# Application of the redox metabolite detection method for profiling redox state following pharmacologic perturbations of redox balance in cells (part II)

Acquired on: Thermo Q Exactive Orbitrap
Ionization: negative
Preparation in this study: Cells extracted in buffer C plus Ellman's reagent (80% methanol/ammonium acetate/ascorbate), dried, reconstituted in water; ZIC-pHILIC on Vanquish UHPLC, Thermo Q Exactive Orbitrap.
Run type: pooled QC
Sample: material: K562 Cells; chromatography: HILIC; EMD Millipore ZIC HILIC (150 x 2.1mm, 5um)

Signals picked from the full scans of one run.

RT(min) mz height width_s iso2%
8.76 331.556 1.8e5 10 -
8.76 168.036 1.6e5 13 -
8.76 816.355 1.5e5 9 -
8.76 152.996 1.4e5 9 -
8.76 125.001 1.3e5 11 -
8.76 302.101 1.3e5 10 -
8.76 264.161 1.2e5 28 -
8.76 428.110 1.2e5 9 -
8.76 192.989 1.2e5 9 -
8.76 241.072 1.2e5 11 -
8.76 346.128 1.2e5 11 -
8.76 239.060 8.5e4 9 -
8.76 241.218 8.5e4 6 -
8.76 245.053 7.0e4 6 -
8.76 374.123 6.7e4 13 -
8.76 375.155 5.8e4 11 -
8.76 373.063 5.7e4 6 -
8.76 237.062 5.7e4 6 -
8.78 436.160 3.6e5 13 -
8.79 188.021 4.8e5 17 -
8.79 226.049 4.0e5 10 -
8.79 211.002 3.7e5 15 -
8.79 304.079 3.4e5 12 -
8.79 163.074 3.4e5 24 -
8.79 152.044 2.6e5 13 -
8.79 101.061 2.3e5 34 -
8.79 297.109 2.0e5 10 -
8.79 261.132 2.0e5 6 -
8.79 411.166 1.8e5 9 -
8.79 131.059 1.7e5 11 -
8.79 190.018 1.7e5 15 -
8.79 346.090 1.4e5 9 -
8.79 445.125 1.2e5 9 -
8.79 159.067 1.2e5 15 -
8.79 177.092 1.2e5 15 -
8.79 644.271 1.1e5 8 -
8.79 257.982 1.1e5 20 -
8.79 430.113 9.9e4 10 -
8.79 690.321 9.8e4 11 -
8.79 205.160 9.4e4 19 -
8.79 155.059 8.7e4 24 -
8.79 97.029 7.5e4 9 -
8.79 242.052 7.3e4 9 -
8.79 561.183 7.1e4 6 -
8.79 341.151 7.0e4 13 -
8.79 300.085 6.8e4 6 -
8.79 89.038 6.5e4 9 -
8.79 400.414 6.4e4 4 -
8.79 319.092 6.4e4 11 -
8.79 215.056 6.4e4 9 -
8.79 345.106 5.9e4 4 -
8.79 293.052 5.8e4 6 -
8.79 322.090 5.7e4 4 -
8.81 649.307 1.0e5 9 -
8.81 386.123 8.3e4 13 -
8.83 119.035 8.6e5 21 -
8.83 283.114 6.8e5 11 -
8.83 383.101 6.1e5 13 -
8.83 334.126 2.3e5 19 -
8.83 382.105 2.2e5 7 -
8.83 307.115 2.1e5 13 -
8.83 328.079 2.0e5 15 -
8.83 387.079 1.9e5 10 -
8.83 224.057 1.6e5 9 -
8.83 295.886 1.5e5 11 -
8.83 256.236 1.2e5 9 -
8.83 588.176 1.1e5 17 -
8.83 177.041 1.1e5 15 -
8.83 185.082 9.1e4 17 -
8.83 230.020 8.4e4 8 -
8.83 369.050 7.9e4 6 -
8.83 397.116 7.6e4 11 -
8.83 341.073 7.2e4 15 -
8.83 321.105 7.0e4 11 -
8.83 304.069 6.6e4 11 -
8.83 399.084 6.5e4 11 -
8.83 437.164 5.8e4 13 -
8.83 261.150 5.7e4 6 -
8.85 357.068 5.6e5 10 -
8.85 339.075 1.7e5 10 -
8.85 369.085 9.1e4 9 -
8.87 168.013 1.1e6 17 -
8.87 352.094 6.1e5 12 -
8.87 211.083 1.7e5 15 -
8.87 90.971 1.5e5 34 -
8.87 151.040 1.4e5 19 -
8.87 229.083 1.2e5 6 -
8.87 125.018 1.2e5 13 -
8.87 118.015 1.2e5 19 -
8.87 230.013 1.0e5 6 -
8.87 559.249 1.0e5 11 -
8.87 417.189 8.5e4 15 -
8.87 162.041 7.6e4 9 -
8.87 329.013 6.7e4 6 -
8.87 367.048 6.7e4 9 -
8.87 339.058 6.5e4 9 -
8.87 193.036 6.1e4 9 -
8.89 397.089 3.5e5 12 -
8.89 224.066 1.2e5 16 -
8.89 258.062 1.2e5 12 -
8.90 255.992 4.8e5 13 -
8.90 212.066 2.3e5 17 -
8.90 212.003 2.2e5 17 -
8.90 365.053 2.1e5 17 -
8.90 171.139 2.1e5 34 -
8.90 81.046 1.8e5 32 -
8.90 254.016 1.4e5 12 -
8.90 247.059 1.4e5 5 -
8.90 93.035 1.2e5 15 -
8.90 226.985 1.2e5 13 -
8.90 291.073 1.1e5 14 -
8.90 138.015 1.0e5 17 -
8.90 395.100 9.9e4 6 -
8.90 261.062 8.5e4 15 -
8.90 283.103 8.4e4 11 -
8.90 228.081 7.1e4 8 -
8.90 314.001 6.3e4 13 -
8.90 287.041 6.2e4 6 -
8.92 375.079 7.5e4 11 -
8.92 243.028 7.0e4 11 -
8.94 140.984 7.1e5 15 -
8.94 302.959 4.8e5 7 -
8.94 114.056 3.8e5 41 -
8.94 95.934 2.5e5 15 -
8.94 293.036 1.5e5 11 -
8.94 430.009 1.2e5 10 -
8.94 304.955 9.4e4 6 -
8.94 623.728 9.4e4 9 -
8.94 393.084 9.4e4 28 -
8.94 247.046 6.6e4 6 -
8.94 277.975 6.2e4 6 -
8.94 226.982 5.9e4 6 -
8.94 291.993 5.8e4 6 -
8.94 374.115 5.7e4 6 -
8.96 494.047 1.8e5 9 -
8.96 547.169 1.5e5 12 -
8.96 516.028 7.8e4 9 -
8.97 112.988 6.8e5 11 -
8.97 95.014 5.4e5 24 -
8.97 280.977 4.0e5 10 -
8.97 353.073 3.0e5 14 -
8.97 130.015 3.0e5 21 -
8.97 265.057 2.9e5 12 -
8.97 270.011 2.4e5 10 -
8.97 275.054 2.3e5 11 -
8.97 141.017 1.8e5 15 -
8.97 151.985 1.7e5 13 -
8.97 153.017 1.6e5 9 -
8.97 233.155 1.6e5 12 -
8.97 194.046 1.5e5 11 -
8.97 287.010 1.4e5 9 -
8.97 380.048 1.3e5 13 -
8.97 321.095 1.3e5 6 -
8.97 143.976 1.2e5 11 -
8.97 332.012 1.1e5 17 -
8.97 436.057 8.8e4 11 -
8.97 277.051 7.3e4 6 -
8.97 176.044 7.0e4 9 -
8.97 164.072 6.4e4 9 -
8.97 282.972 6.2e4 9 -
8.97 425.147 6.2e4 13 -
8.97 362.993 6.0e4 6 -
8.97 235.046 5.9e4 9 -
8.97 419.069 5.8e4 11 -
8.99 359.120 5.9e5 12 -
8.99 421.227 3.1e5 13 -
8.99 297.153 8.2e4 13 -
8.99 546.173 5.9e4 11 -
9.01 353.054 9.6e5 14 -
9.01 83.014 6.9e5 36 -
9.01 309.916 6.6e5 11 13
9.01 397.080 5.7e5 9 -
9.01 166.054 4.8e5 32 -
9.01 401.058 4.5e5 13 -
9.01 394.081 4.1e5 20 43
9.01 149.046 3.9e5 28 -
9.01 378.073 3.5e5 15 -
9.01 139.979 3.1e5 11 -
9.01 435.079 2.5e5 13 -
9.01 72.993 2.2e5 43 -
9.01 170.997 1.7e5 17 -
9.01 140.982 1.6e5 19 -
9.01 78.959 1.5e5 11 -
9.01 130.999 1.3e5 30 -
9.01 137.987 1.1e5 11 -
9.01 277.033 1.0e5 14 -
9.01 95.980 9.7e4 9 -
9.01 269.088 9.0e4 11 -
9.01 250.046 8.4e4 6 -
9.01 559.134 8.2e4 11 -
9.01 171.066 8.0e4 9 -
9.01 331.018 7.8e4 10 -
9.01 293.052 7.7e4 11 -
9.01 317.025 6.5e4 11 -
9.01 329.997 6.4e4 9 -
9.01 431.105 6.2e4 9 -
9.01 427.128 6.0e4 6 -
9.01 369.029 6.0e4 9 -
9.01 282.252 6.0e4 9 -
9.01 238.128 5.9e4 11 -
